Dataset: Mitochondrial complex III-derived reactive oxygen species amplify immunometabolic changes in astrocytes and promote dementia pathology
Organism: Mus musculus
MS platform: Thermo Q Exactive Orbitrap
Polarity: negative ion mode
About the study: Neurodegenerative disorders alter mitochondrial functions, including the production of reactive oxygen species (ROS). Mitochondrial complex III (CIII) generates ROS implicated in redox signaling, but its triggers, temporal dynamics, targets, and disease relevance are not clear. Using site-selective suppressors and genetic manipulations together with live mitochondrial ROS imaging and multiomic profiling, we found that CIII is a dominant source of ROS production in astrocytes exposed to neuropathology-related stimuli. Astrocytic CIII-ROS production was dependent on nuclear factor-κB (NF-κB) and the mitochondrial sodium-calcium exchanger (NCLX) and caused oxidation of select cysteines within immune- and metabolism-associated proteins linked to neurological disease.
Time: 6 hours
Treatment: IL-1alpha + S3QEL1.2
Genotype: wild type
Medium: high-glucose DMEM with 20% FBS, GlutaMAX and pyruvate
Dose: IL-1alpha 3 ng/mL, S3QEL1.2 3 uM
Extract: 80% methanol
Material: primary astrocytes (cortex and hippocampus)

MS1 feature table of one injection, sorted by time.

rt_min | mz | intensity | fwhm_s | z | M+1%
11.04 | 154.928 | 1.2e5 | 8 | - | -
11.04 | 175.086 | 1.1e5 | 11 | - | -
11.04 | 213.099 | 9.5e4 | 10 | - | -
11.04 | 277.991 | 6.1e4 | 13 | - | -
11.06 | 299.099 | 2.0e5 | 13 | - | -
11.06 | 239.115 | 1.5e5 | 12 | - | -
11.06 | 275.994 | 9.1e4 | 11 | - | -
11.06 | 157.062 | 8.1e4 | 14 | - | -
11.06 | 519.015 | 5.6e4 | 10 | - | -
11.06 | 197.808 | 4.5e4 | 12 | - | -
11.08 | 345.141 | 3.4e5 | 12 | 1 | 15
11.08 | 517.018 | 7.0e4 | 7 | - | -
11.08 | 644.122 | 6.0e4 | 10 | - | -
11.08 | 230.067 | 5.5e4 | 11 | - | -
11.08 | 153.868 | 5.1e4 | 11 | - | -
11.08 | 222.098 | 4.8e4 | 14 | - | -
11.08 | 216.099 | 4.7e4 | 10 | - | -
11.08 | 128.040 | 4.1e4 | 7 | - | -
11.08 | 316.012 | 3.7e4 | 10 | - | -
11.08 | 256.009 | 3.4e4 | 6 | - | -
11.08 | 171.077 | 2.9e4 | 19 | - | -
11.10 | 115.040 | 3.3e5 | 42 | - | -
11.10 | 461.056 | 1.2e5 | 13 | - | -
11.10 | 622.140 | 1.0e5 | 7 | - | -
11.10 | 642.125 | 1.0e5 | 8 | - | -
11.10 | 187.061 | 7.3e4 | 25 | - | -
11.10 | 135.971 | 6.5e4 | 18 | - | -
11.10 | 196.061 | 6.1e4 | 15 | - | -
11.10 | 254.012 | 5.7e4 | 6 | - | -
11.10 | 299.073 | 5.3e4 | 10 | - | -
11.10 | 149.024 | 5.0e4 | 78 | - | -
11.10 | 179.035 | 4.8e4 | 13 | - | -
11.10 | 134.897 | 4.0e4 | 11 | - | -
11.10 | 95.014 | 3.8e4 | 18 | - | -
11.12 | 459.060 | 1.9e5 | 11 | - | -
11.12 | 280.036 | 1.6e5 | 15 | - | -
11.12 | 620.144 | 1.6e5 | 10 | - | -
11.12 | 287.101 | 1.5e5 | 10 | - | -
11.12 | 437.078 | 1.5e5 | 10 | - | -
11.12 | 439.074 | 9.5e4 | 10 | - | -
11.12 | 356.103 | 8.4e4 | 31 | - | -
11.12 | 242.052 | 4.5e4 | 15 | - | -
11.12 | 163.040 | 4.2e4 | 31 | - | -
11.12 | 377.113 | 4.2e4 | 10 | - | -
11.12 | 120.012 | 3.2e4 | 8 | - | -
11.12 | 296.082 | 2.9e4 | 8 | - | -
11.14 | 584.167 | 2.0e5 | 10 | - | -
11.14 | 803.208 | 7.3e4 | 6 | - | -
11.14 | 244.059 | 6.5e4 | 12 | - | -
11.14 | 169.040 | 6.0e4 | 13 | - | -
11.14 | 767.233 | 5.6e4 | 6 | - | -
11.14 | 298.028 | 5.3e4 | 19 | - | -
11.14 | 499.078 | 4.5e4 | 8 | - | -
11.14 | 199.072 | 4.4e4 | 13 | - | -
11.14 | 119.025 | 3.3e4 | 7 | - | -
11.16 | 286.104 | 4.5e5 | 14 | 1 | 11
11.16 | 228.064 | 2.3e5 | 13 | - | -
11.16 | 159.066 | 2.1e5 | 26 | - | -
11.16 | 123.020 | 1.4e5 | 101 | - | -
11.16 | 158.910 | 6.9e4 | 15 | - | -
11.16 | 586.164 | 6.4e4 | 10 | - | -
11.16 | 148.044 | 4.8e4 | 18 | - | -
11.16 | 391.020 | 4.3e4 | 54 | - | -
11.16 | 256.236 | 3.5e4 | 19 | - | -
11.16 | 200.056 | 3.1e4 | 8 | - | -
11.16 | 183.006 | 3.1e4 | 8 | - | -
11.18 | 122.985 | 2.6e5 | 12 | - | -
11.18 | 175.061 | 2.1e5 | 14 | - | -
11.18 | 425.146 | 1.4e5 | 9 | - | -
11.18 | 168.035 | 8.3e4 | 13 | - | -
11.18 | 171.020 | 8.0e4 | 30 | - | -
11.18 | 891.250 | 7.2e4 | 7 | - | -
11.18 | 268.092 | 5.3e4 | 14 | - | -
11.18 | 239.140 | 5.3e4 | 21 | - | -
11.18 | 243.077 | 4.2e4 | 13 | - | -
11.18 | 179.046 | 3.7e4 | 12 | - | -
11.19 | 116.972 | 1.6e5 | 38 | - | -
11.19 | 243.098 | 1.5e5 | 17 | - | -
11.19 | 708.185 | 1.2e5 | 8 | - | -
11.19 | 306.047 | 1.0e5 | 17 | - | -
11.19 | 426.161 | 6.8e4 | 12 | - | -
11.19 | 672.208 | 6.7e4 | 9 | - | -
11.19 | 94.972 | 6.5e4 | 83 | - | -
11.19 | 337.094 | 4.7e4 | 5 | - | -
11.19 | 129.030 | 4.5e4 | 21 | - | -
11.19 | 855.273 | 3.9e4 | 6 | - | -
11.21 | 154.027 | 4.2e5 | 13 | - | -
11.21 | 306.100 | 2.0e5 | 19 | - | -
11.21 | 350.049 | 1.0e5 | 13 | - | -
11.21 | 547.102 | 8.3e4 | 12 | - | -
11.21 | 152.035 | 8.1e4 | 79 | - | -
11.21 | 587.119 | 6.3e4 | 14 | - | -
11.21 | 730.166 | 5.5e4 | 9 | - | -
11.21 | 180.066 | 4.3e4 | 23 | - | -
11.21 | 149.035 | 2.9e4 | 11 | - | -
11.23 | 129.019 | 3.1e5 | 8 | - | -
11.23 | 304.061 | 9.1e4 | 24 | - | -
11.23 | 979.290 | 7.6e4 | 8 | - | -
11.23 | 185.082 | 5.9e4 | 81 | - | -
11.23 | 525.118 | 4.1e4 | 11 | - | -
